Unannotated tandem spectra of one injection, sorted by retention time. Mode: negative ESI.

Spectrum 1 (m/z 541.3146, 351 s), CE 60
# peak_mz,Relative
61.987,32
78.958,33
83.048,26
96.959,100
111.085,23
133.992,28
402.002,26
520.992,37

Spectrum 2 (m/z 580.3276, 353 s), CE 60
# peak_mz,Relative
78.957,25
116.050,100
144.044,40
192.219,25
305.063,26
379.889,27
383.234,28
535.328,33

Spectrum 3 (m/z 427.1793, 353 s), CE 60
# peak_mz,Relative
74.060,7
78.958,62
79.956,100
80.962,9

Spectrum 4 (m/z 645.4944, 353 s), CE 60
# peak_mz,Relative
61.924,72
67.101,78
405.890,100
470.309,87

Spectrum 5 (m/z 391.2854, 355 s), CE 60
# peak_mz,Relative
69.033,83
79.956,100
106.010,52
391.284,86

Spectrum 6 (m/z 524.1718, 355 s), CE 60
# peak_mz,Relative
78.958,100
96.958,8
201.896,5
259.110,5
263.743,5
516.914,6

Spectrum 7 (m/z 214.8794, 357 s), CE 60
# peak_mz,Relative
61.987,62
122.893,100
144.008,7

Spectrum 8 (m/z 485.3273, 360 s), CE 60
# peak_mz,Relative
54.920,59
78.958,100
92.030,72
133.061,76
141.086,81
265.861,79

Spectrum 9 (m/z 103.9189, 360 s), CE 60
# peak_mz,Relative
57.304,9
67.640,10
87.924,46
92.340,22
92.345,26
103.919,100

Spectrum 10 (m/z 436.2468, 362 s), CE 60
# peak_mz,Relative
61.987,21
66.991,8
78.957,100
81.974,8
245.042,8

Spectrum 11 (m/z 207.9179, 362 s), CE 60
# peak_mz,Relative
61.987,100
81.234,5
87.924,9
92.341,14
92.346,8
104.537,6
131.320,6
139.808,6
184.858,6

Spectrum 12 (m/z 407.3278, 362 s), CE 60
# peak_mz,Relative
55.956,24
72.523,26
79.671,33
92.339,61
92.344,100
113.933,27
196.330,30
199.548,29
202.479,32
223.209,34

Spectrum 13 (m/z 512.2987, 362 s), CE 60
# peak_mz,Relative
61.987,26
78.957,43
86.024,22
96.959,100
154.028,23
445.795,26

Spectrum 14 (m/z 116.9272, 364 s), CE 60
# peak_mz,Relative
99.924,100
100.925,10
116.927,13

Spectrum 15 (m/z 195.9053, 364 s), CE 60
# peak_mz,Relative
61.987,24
103.919,100
104.919,2
160.841,60
161.842,2
162.869,2
182.210,1

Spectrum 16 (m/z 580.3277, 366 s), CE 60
# peak_mz,Relative
61.987,19
78.958,33
116.049,100
144.044,63
240.959,16
246.783,14
390.410,16
408.289,14
521.063,16

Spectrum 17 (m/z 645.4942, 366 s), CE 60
# peak_mz,Relative
55.944,58
61.987,75
69.958,60
127.912,59
135.868,60
162.110,61
454.346,71
521.063,100

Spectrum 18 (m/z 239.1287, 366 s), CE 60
# peak_mz,Relative
50.945,6
61.987,14
95.049,48
101.924,100
139.039,73

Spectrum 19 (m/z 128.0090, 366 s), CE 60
# peak_mz,Relative
55.299,66
56.501,60
79.363,67
80.344,70
81.129,59
81.534,64
85.275,61
92.343,100
121.326,68

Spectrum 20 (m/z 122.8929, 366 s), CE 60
# peak_mz,Relative
55.223,84
55.722,73
88.156,86
88.578,100
88.595,85

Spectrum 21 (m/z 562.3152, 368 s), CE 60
# peak_mz,Relative
53.110,18
55.166,17
65.811,16
68.758,19
78.958,100
92.341,99
92.346,20
98.383,19
123.981,21
144.253,20

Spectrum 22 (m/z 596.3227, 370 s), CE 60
# peak_mz,Relative
60.505,34
64.706,32
69.667,36
79.956,38
89.235,36
92.332,44
92.339,57
92.345,100
118.028,42
339.385,53

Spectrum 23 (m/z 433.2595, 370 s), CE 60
# peak_mz,Relative
53.839,43
59.541,41
62.724,41
77.667,47
81.628,42
92.343,100
95.790,45
130.892,45
292.830,48
360.899,51

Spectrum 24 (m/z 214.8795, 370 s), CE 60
# peak_mz,Relative
61.987,52
82.942,1
122.893,100
123.893,1
126.970,1
144.008,10
206.121,1

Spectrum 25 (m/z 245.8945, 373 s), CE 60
# peak_mz,Relative
50.730,1
53.744,1
56.053,1
61.987,100
63.656,1
74.861,1
76.191,1
88.261,2
106.143,1
114.623,1

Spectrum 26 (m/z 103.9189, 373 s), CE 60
# peak_mz,Relative
55.065,16
59.519,18
64.205,16
66.420,17
86.637,21
87.378,17
87.924,44
92.579,20
103.919,100

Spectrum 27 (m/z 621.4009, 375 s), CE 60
# peak_mz,Relative
86.976,76
101.034,83
105.124,91
202.910,90
503.988,100
587.130,99

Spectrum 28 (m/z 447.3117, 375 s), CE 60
# peak_mz,Relative
58.914,79
86.106,75
86.882,77
161.086,100
419.861,99

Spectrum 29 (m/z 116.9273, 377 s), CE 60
# peak_mz,Relative
92.344,1
99.924,100
100.925,10
116.927,13

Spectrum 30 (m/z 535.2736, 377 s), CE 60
# peak_mz,Relative
54.026,10
57.958,9
70.038,8
79.956,100
83.049,13
86.928,10
95.951,41
96.874,8
96.959,50
164.130,10

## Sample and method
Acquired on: Thermo Q Exactive Orbitrap
Sample: run type: pooled QC; duration: 2 weeks; material: Feces; chromatography: Reversed phase; ACQUITY UPLC HSS T3 (100 x 2.1mm, 1.8um)
Study: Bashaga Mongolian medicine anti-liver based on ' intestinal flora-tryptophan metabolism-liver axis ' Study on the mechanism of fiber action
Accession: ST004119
